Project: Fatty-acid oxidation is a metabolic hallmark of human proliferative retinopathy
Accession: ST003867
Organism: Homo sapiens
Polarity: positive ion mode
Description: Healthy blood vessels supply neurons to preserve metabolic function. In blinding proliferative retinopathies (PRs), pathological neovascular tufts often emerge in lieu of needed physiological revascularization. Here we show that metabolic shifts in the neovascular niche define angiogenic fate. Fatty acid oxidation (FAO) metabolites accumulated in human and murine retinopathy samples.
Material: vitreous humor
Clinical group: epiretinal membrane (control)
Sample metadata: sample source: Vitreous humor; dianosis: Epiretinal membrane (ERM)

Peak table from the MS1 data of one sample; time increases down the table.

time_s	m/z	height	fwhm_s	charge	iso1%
380	623.453	1.2e5	10	2	66
380	305.158	3.8e5	24	-	-
380	622.119	1.1e5	4	-	-
381	233.165	3.4e5	4	1	15
381	154.072	1.6e5	4	-	-
381	201.139	1.1e5	3	-	-
382	295.151	2.8e5	4	1	11
382	157.134	1.1e5	24	-	-
382	165.114	5.7e5	74	-	-
382	214.085	1.1e5	16	-	-
383	313.321	3.2e5	4	1	25
383	214.085	1.1e5	10	-	-
384	146.154	9.4e4	4	-	-
385	243.243	2.5e5	4	1	13
385	122.032	4.1e5	3	-	-
385	100.051	4.1e5	4	-	-
385	205.079	1.3e5	25	-	-
386	293.084	1.0e5	7	-	-
386	142.123	3.5e5	28	-	-
386	184.986	1.9e5	2	-	-
386	158.961	1.9e5	2	-	-
386	171.993	1.4e5	2	-	-
386	139.988	9.5e4	2	-	-
386	128.951	8.4e4	3	-	-
386	130.966	8.4e4	4	-	-
386	186.981	8.1e4	2	-	-
387	217.107	5.9e5	5	-	-
387	116.107	1.5e5	52	-	-
387	243.099	1.6e5	4	-	-
387	645.466	1.3e5	6	2	50
388	254.139	7.8e5	4	1	14
388	247.181	3.8e5	4	1	17
389	500.839	7.8e4	4	1	37
389	482.829	7.6e4	5	1	34
389	285.290	9.6e5	3	1	16
389	129.052	1.2e5	13	-	-
389	523.855	1.2e5	5	1	36
390	157.084	1.3e5	13	-	-
390	150.091	1.3e5	4	-	-
390	214.084	9.7e4	7	-	-
